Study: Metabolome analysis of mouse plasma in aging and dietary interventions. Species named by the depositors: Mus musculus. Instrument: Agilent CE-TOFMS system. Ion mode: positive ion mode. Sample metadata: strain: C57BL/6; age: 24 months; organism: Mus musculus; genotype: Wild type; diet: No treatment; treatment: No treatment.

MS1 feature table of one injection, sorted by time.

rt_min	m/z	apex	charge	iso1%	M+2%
7.62	66.959	3.4e3	-	-	-
7.65	64.019	3.2e3	-	-	-
7.66	75.080	6.0e3	-	-	-
7.67	116.986	4.6e3	-	-	-
7.67	66.724	4.0e3	-	-	-
7.67	83.149	2.7e3	-	-	-
7.69	65.902	1.0e4	-	-	-
7.70	97.171	5.0e3	-	-	-
7.72	622.029	1.2e4	-	-	-
7.72	107.073	3.7e3	-	-	-
7.75	68.020	4.4e3	-	-	-
7.76	66.610	4.5e3	-	-	-
7.77	67.026	3.2e3	-	-	-
7.78	66.766	3.9e3	-	-	-
7.78	66.917	3.3e3	-	-	-
7.79	66.160	1.3e4	-	-	-
7.79	117.092	9.0e3	-	-	-
7.80	68.014	3.4e3	-	-	-
7.81	66.465	5.5e3	-	-	-
7.81	67.228	3.0e3	-	-	-
7.82	66.212	9.0e3	-	-	-
7.86	65.958	9.1e3	-	-	-
7.86	66.230	8.3e3	-	-	-
7.86	66.710	4.0e3	-	-	-
7.89	93.050	3.7e3	-	-	-
7.89	179.028	3.6e3	-	-	-
7.92	429.320	2.7e3	-	-	-
7.94	108.986	1.2e4	-	-	-
7.94	532.898	9.1e3	-	-	-
7.94	95.048	6.1e3	-	-	-
7.94	884.167	4.7e3	-	-	-
7.94	101.020	4.3e3	-	-	-
7.94	96.042	4.0e3	-	-	-
7.94	907.335	3.6e3	-	-	-
7.94	941.330	3.4e3	2	57	-
7.94	52.999	3.2e3	-	-	-
7.94	601.388	2.9e3	2	53	-
7.95	82.028	8.7e3	-	-	-
7.96	974.818	1.4e4	1	15	-
7.96	861.508	4.5e3	-	-	-
7.96	816.185	4.0e3	-	-	-
7.96	929.496	4.0e3	-	-	-
7.96	997.482	3.9e3	-	-	-
7.96	703.369	3.3e3	-	-	-
7.96	123.004	3.2e3	-	-	-
7.96	771.857	3.1e3	-	-	-
7.96	839.339	3.1e3	2	102	-
7.96	793.523	3.0e3	-	-	-
7.96	929.832	2.8e3	-	-	-
7.96	531.384	2.6e3	-	-	-
8.00	425.214	1.2e4	-	-	-
8.00	310.238	6.4e3	-	-	-
8.00	443.335	6.4e3	1	40	-
8.00	457.353	4.3e3	-	-	-
8.01	608.875	5.0e3	-	-	-
8.01	281.248	4.2e3	-	-	-
8.01	295.948	3.0e3	-	-	-
8.02	385.292	3.5e3	-	-	-
8.04	159.967	3.2e3	-	-	-
8.05	113.023	2.7e3	-	-	-
8.07	644.013	1.1e4	-	-	-
8.08	65.743	7.9e3	-	-	-
8.08	540.890	3.3e3	-	-	-
8.08	531.393	3.1e3	-	-	-
8.09	487.359	4.7e3	-	-	-
8.10	600.882	5.7e3	-	-	-
8.11	73.136	4.0e3	-	-	-
8.12	338.268	2.8e3	-	-	-
8.12	676.868	2.6e3	-	-	-
8.14	355.281	9.7e3	-	-	-
8.15	413.324	5.4e3	-	-	-
8.17	311.255	1.1e4	-	-	-
8.18	425.220	1.2e4	-	-	-
8.18	267.229	6.3e3	-	-	-
8.19	325.272	7.2e3	-	-	-
8.19	297.239	5.9e3	1	20	-
8.19	66.390	4.4e3	-	-	-
8.19	153.026	3.0e3	-	-	-
8.19	429.320	2.9e3	-	-	-
8.20	225.074	2.9e3	-	-	-
8.20	668.872	2.8e3	-	-	-
8.26	531.384	3.2e3	-	-	-
8.27	64.977	3.3e3	-	-	-
8.30	426.220	3.0e3	-	-	-
8.31	369.302	7.3e3	-	-	-
8.31	158.089	6.4e3	-	-	-
8.32	253.215	4.5e3	-	-	-
8.35	85.027	1.2e4	-	-	-
8.35	297.239	5.2e3	-	-	-
8.35	93.018	2.7e3	-	-	-
8.36	425.213	1.1e4	-	-	-
8.44	66.992	2.8e3	-	-	-
8.46	66.907	3.1e3	-	-	-
8.46	67.210	2.7e3	-	-	-
8.47	66.851	3.2e3	-	-	-
8.48	66.024	8.3e3	-	-	-
8.52	122.059	3.8e3	-	-	-
8.54	66.766	3.6e3	-	-	-
8.55	69.055	7.7e3	-	-	-
8.55	83.149	2.6e3	-	-	-
8.57	66.347	6.2e3	-	-	-
8.61	68.022	4.1e3	-	-	-
8.62	65.996	8.8e3	-	-	-
8.62	66.253	7.7e3	-	-	-
8.62	116.986	5.3e3	-	-	-
8.62	457.346	3.3e3	-	-	-
8.64	66.160	1.3e4	-	-	-
8.69	425.213	6.8e3	-	-	-
8.69	151.094	4.1e3	-	-	-
8.70	457.353	2.8e3	-	-	-
8.72	163.043	2.6e3	-	-	-
8.74	101.009	8.2e3	-	-	-
8.74	203.078	7.9e3	-	-	-
8.74	137.032	6.8e3	1	18	-
8.74	166.065	5.7e3	-	-	-
8.74	119.020	4.4e3	-	-	-
8.74	66.630	4.4e3	-	-	-
8.74	104.005	3.1e3	-	-	-
8.75	66.253	7.6e3	-	-	-
8.77	93.050	3.6e3	-	-	-
8.77	107.073	3.6e3	-	-	-
8.79	66.479	5.4e3	-	-	-
8.79	66.710	4.1e3	-	-	-
8.81	425.220	7.1e3	-	-	-
8.85	107.069	3.6e3	-	-	-
8.88	65.940	9.4e3	-	-	-
8.88	66.870	3.6e3	-	-	-
8.89	116.986	5.1e3	-	-	-
8.91	65.963	9.4e3	-	-	-
8.92	297.245	2.6e3	-	-	-
8.94	66.230	8.4e3	-	-	-
8.94	66.691	4.3e3	-	-	-
8.97	66.437	5.8e3	-	-	-
8.97	66.615	4.5e3	-	-	-
8.97	83.149	2.7e3	-	-	-
8.98	66.634	4.5e3	-	-	-
9.00	66.898	3.4e3	-	-	-
9.01	68.018	4.4e3	-	-	-
9.01	66.846	3.7e3	-	-	-
9.01	67.012	3.1e3	-	-	-
9.01	147.041	3.0e3	-	-	-
9.02	93.050	3.6e3	-	-	-
9.02	67.200	3.3e3	-	-	-
9.02	297.239	2.9e3	-	-	-
9.04	69.000	4.9e3	-	-	-
9.05	66.160	1.3e4	-	-	-
9.06	153.031	6.2e3	-	-	-
9.06	66.662	4.6e3	-	-	-
9.07	73.064	6.4e3	-	-	-
9.07	151.095	4.3e3	-	-	-
9.08	66.024	9.0e3	-	-	-
9.08	153.035	6.4e3	-	-	-
9.08	162.991	5.7e3	-	-	-
9.08	84.961	3.4e3	-	-	-
9.08	135.023	3.4e3	-	-	-
9.11	66.648	4.7e3	-	-	-
9.15	129.029	5.1e3	-	-	-
9.16	66.450	5.8e3	-	-	-
9.17	116.986	4.3e3	-	-	-
9.17	457.353	2.9e3	-	-	-
9.18	67.276	2.7e3	-	-	-
9.19	107.073	3.9e3	-	-	-
9.20	65.949	9.5e3	-	-	-
9.21	151.089	3.9e3	-	-	-
9.21	377.330	3.2e3	-	-	-
9.22	297.245	2.9e3	-	-	-
9.24	65.752	1.4e4	-	-	-
9.24	65.865	1.1e4	-	-	-
9.25	135.027	3.4e3	-	-	-
9.28	151.088	4.4e3	-	-	-
9.28	267.235	2.7e3	-	-	-
9.29	97.171	4.2e3	-	-	-
9.29	51.106	2.6e3	-	-	-
9.34	297.239	2.9e3	1	20	-
9.35	66.437	5.9e3	-	-	-
9.35	68.022	3.9e3	-	-	-
9.37	66.362	6.4e3	-	-	-
9.37	66.399	6.1e3	-	-	-
9.39	84.959	2.8e3	-	-	-
9.40	67.026	3.3e3	-	-	-
9.41	66.817	3.9e3	-	-	-
9.41	66.879	3.5e3	-	-	-
9.42	65.986	9.1e3	-	-	-
9.44	66.277	7.4e3	-	-	-
9.44	68.019	4.0e3	-	-	-
9.46	67.276	2.8e3	-	-	-
9.47	66.024	9.2e3	-	-	-
9.48	66.181	1.3e4	-	-	-
9.49	65.940	9.8e3	-	-	-
9.51	55.037	1.0e4	-	-	-
9.51	75.080	5.9e3	-	-	-
9.51	66.503	5.2e3	-	-	-
9.51	93.053	3.5e3	-	-	-
9.52	64.021	3.2e3	-	-	-
9.52	67.030	3.0e3	-	-	-
9.56	66.206	9.9e3	-	-	-
9.56	68.021	4.1e3	-	-	-
9.57	151.095	4.3e3	-	-	-
9.58	66.328	6.9e3	-	-	-
9.59	66.474	5.6e3	-	-	-
9.60	129.033	5.2e3	-	-	-
9.60	68.067	2.6e3	-	-	-
9.62	66.756	4.2e3	-	-	-
9.64	68.997	5.7e3	-	-	-
9.64	107.069	4.0e3	-	-	-
9.65	66.832	3.6e3	-	-	-
9.66	457.353	3.2e3	-	-	-
9.67	84.960	2.9e3	-	-	-
9.68	116.991	7.4e3	-	-	-
9.68	165.014	2.8e3	-	-	-
9.70	66.677	4.3e3	-	-	-
9.70	66.653	4.3e3	-	-	-
9.71	66.230	8.5e3	-	-	-
9.71	68.997	5.5e3	-	-	-
9.71	385.291	2.7e3	-	-	-
9.72	197.224	2.6e3	-	-	-
9.74	64.016	3.4e3	-	-	-
9.74	68.072	2.6e3	-	-	-
9.75	66.908	3.5e3	-	-	-
9.76	369.302	4.2e3	-	-	-
9.77	162.991	4.9e3	-	-	-
9.77	135.027	3.5e3	-	-	-
9.77	182.033	3.2e3	-	-	-
9.78	62.061	9.2e3	-	-	-
9.79	151.089	4.2e3	-	-	-
9.80	66.352	6.8e3	-	-	-
9.80	66.578	5.0e3	-	-	-
9.80	67.285	2.7e3	-	-	-
9.85	68.019	3.9e3	-	-	-
9.85	107.073	3.8e3	-	-	-
9.86	68.076	2.8e3	-	-	-
9.86	97.212	2.7e3	-	-	-
9.88	369.296	4.0e3	-	-	-
9.88	66.973	3.4e3	-	-	-
9.89	66.724	4.3e3	-	-	-
9.91	151.089	4.0e3	-	-	-
9.91	152.130	3.2e3	-	-	-
9.91	421.354	2.8e3	1	29	-
9.92	297.239	2.7e3	-	-	-
9.94	66.870	3.8e3	-	-	-
9.95	369.302	4.5e3	-	-	-
9.95	377.323	3.0e3	-	-	-
9.98	116.986	4.3e3	-	-	-
9.99	66.446	5.6e3	-	-	-
9.99	151.095	4.3e3	-	-	-
10.00	64.019	2.8e3	-	-	-
10.04	68.017	4.5e3	-	-	-
10.04	107.073	3.8e3	-	-	-
10.05	93.049	3.6e3	-	-	-
10.06	297.245	2.8e3	-	-	-
10.07	66.502	5.3e3	-	-	-
10.07	66.634	4.5e3	-	-	-
10.09	55.037	1.1e4	-	-	-
10.09	66.211	9.5e3	-	-	-
10.09	65.968	9.3e3	-	-	-
10.11	134.997	6.8e3	-	-	-
10.11	162.991	6.0e3	1	20	-
10.11	135.025	3.6e3	-	-	-
10.11	84.963	3.3e3	-	-	-
10.12	66.690	4.3e3	-	-	-
10.12	84.959	3.2e3	-	-	-
10.12	87.081	2.8e3	-	-	-
10.17	67.228	2.9e3	-	-	-
10.18	76.076	1.1e4	-	-	-
10.18	60.081	4.1e3	-	-	-
10.18	151.139	3.1e3	-	-	-
10.20	66.160	1.3e4	-	-	-
10.20	66.230	8.3e3	-	-	-
10.20	93.051	3.6e3	-	-	-
10.20	182.033	3.2e3	-	-	-
10.20	162.996	3.1e3	-	-	-
10.21	65.996	9.3e3	-	-	-
10.21	107.069	4.1e3	-	-	-
10.27	125.039	2.8e3	-	-	-
10.28	65.790	1.3e4	-	-	-
10.28	297.239	2.8e3	-	-	-
10.29	66.160	1.3e4	-	-	-
10.29	66.234	8.2e3	-	-	-
10.30	55.037	1.0e4	-	-	-
10.31	116.986	4.9e3	-	-	-
10.31	117.007	2.9e3	-	-	-
10.32	66.196	1.2e4	-	-	-
10.34	66.907	3.5e3	-	-	-
10.35	64.016	3.4e3	-	-	-
10.38	66.181	1.3e4	-	-	-
10.38	165.014	2.7e3	-	-	-
10.38	182.038	2.6e3	-	-	-
10.39	65.996	9.2e3	-	-	-
10.40	153.031	6.5e3	-	-	-
10.42	71.070	8.7e3	-	-	-
10.42	141.111	4.1e3	-	-	-
10.44	57.052	4.1e3	-	-	-
10.44	68.017	4.1e3	-	-	-
10.45	66.206	8.9e3	-	-	-
10.45	67.266	2.8e3	-	-	-
10.46	151.088	4.0e3	-	-	-
10.46	66.804	3.9e3	-	-	-
10.47	66.253	7.9e3	-	-	-
10.47	107.069	4.1e3	-	-	-
10.48	93.052	3.7e3	-	-	-
10.49	67.238	3.0e3	-	-	-
10.49	297.245	2.7e3	-	-	-
10.52	65.968	9.4e3	-	-	-
10.52	66.700	4.3e3	-	-	-
10.52	107.072	3.3e3	-	-	-
10.54	116.986	4.3e3	-	-	-
10.56	66.583	4.8e3	-	-	-
10.56	67.214	3.1e3	-	-	-
10.57	135.027	3.2e3	-	-	-
10.57	84.961	3.1e3	-	-	-
10.57	134.039	2.7e3	-	-	-
10.57	67.370	2.6e3	-	-	-
10.58	153.035	6.3e3	-	-	-
10.58	162.991	5.1e3	-	-	-
10.58	66.799	3.8e3	-	-	-
10.59	65.986	9.4e3	-	-	-
10.59	83.149	2.7e3	-	-	-
10.60	66.888	3.5e3	-	-	-
10.65	84.077	2.8e3	-	-	-
10.65	74.136	2.7e3	-	-	-
10.67	116.996	5.7e3	-	-	-
10.69	66.945	3.4e3	-	-	-
10.72	297.239	2.8e3	-	-	-
10.75	67.162	3.7e3	-	-	-
10.76	66.319	6.8e3	-	-	-
10.76	457.353	3.1e3	1	30	-
10.77	153.031	7.0e3	-	-	-
10.77	66.973	3.3e3	-	-	-
10.77	64.019	3.1e3	-	-	-
10.81	135.027	2.8e3	-	-	-
10.84	66.413	5.8e3	-	-	-
10.85	66.794	3.8e3	-	-	-
10.85	67.025	3.2e3	-	-	-
10.86	83.149	2.7e3	-	-	-
10.87	65.837	1.2e4	-	-	-
10.87	107.073	3.4e3	-	-	-
10.90	67.328	2.7e3	-	-	-
10.91	65.944	1.0e4	-	-	-
10.95	68.072	2.8e3	-	-	-
10.99	64.016	2.9e3	-	-	-
11.00	161.127	9.0e3	-	-	-
11.00	116.986	4.1e3	-	-	-
11.02	67.030	3.2e3	-	-	-
11.05	67.238	2.9e3	-	-	-
11.06	68.019	4.2e3	-	-	-
11.07	425.213	6.5e3	-	-	-
11.07	66.789	4.0e3	-	-	-
11.07	66.922	3.5e3	-	-	-
11.09	116.997	4.8e3	-	-	-
11.10	135.023	2.9e3	-	-	-
11.12	66.832	3.5e3	-	-	-
11.14	66.418	6.3e3	-	-	-
11.15	55.037	1.0e4	-	-	-
11.15	69.056	8.1e3	-	-	-
11.16	66.160	1.3e4	-	-	-
11.17	182.033	3.6e3	-	-	-
11.18	64.984	2.6e3	-	-	-
11.20	65.902	1.1e4	-	-	-
11.21	66.808	3.8e3	-	-	-
11.21	385.291	2.7e3	-	-	-
11.22	66.181	1.3e4	-	-	-
11.24	153.031	6.5e3	-	-	-
11.24	297.239	3.0e3	-	-	-
11.26	116.986	4.9e3	-	-	-
11.26	64.020	2.8e3	-	-	-
11.27	135.023	2.8e3	-	-	-
11.29	66.160	1.3e4	-	-	-
11.29	66.005	9.2e3	-	-	-
11.31	114.067	4.6e3	-	-	-
11.31	107.069	4.1e3	-	-	-
11.31	67.026	3.1e3	-	-	-
11.32	183.211	2.6e3	-	-	-
11.34	316.287	3.6e3	-	-	-
11.36	66.362	6.4e3	-	-	-
11.38	67.266	2.8e3	-	-	-
11.39	425.213	6.3e3	-	-	-
11.40	66.024	8.7e3	-	-	-
11.41	135.028	2.9e3	-	-	-
11.41	297.245	2.9e3	-	-	-
11.44	107.073	3.8e3	-	-	-
11.45	123.056	3.5e3	-	-	-
11.46	66.945	3.4e3	-	-	-
11.47	116.996	4.7e3	-	-	-
11.48	97.216	2.7e3	-	-	-
11.49	66.625	4.6e3	-	-	-
11.49	67.304	2.8e3	-	-	-
11.50	288.254	6.5e3	1	27	-
11.50	67.370	2.6e3	-	-	-
11.51	66.997	3.1e3	-	-	-
11.51	87.080	2.9e3	-	-	-
11.56	129.029	4.4e3	-	-	-
11.56	487.367	2.8e3	-	-	-
11.57	425.220	6.8e3	-	-	-
11.58	153.031	6.7e3	-	-	-
11.59	107.069	4.4e3	-	-	-
11.61	170.094	8.2e3	-	-	-
11.61	297.245	2.7e3	-	-	-
11.64	93.050	3.8e3	-	-	-
11.66	66.954	3.1e3	-	-	-
11.67	165.058	5.6e3	-	-	-
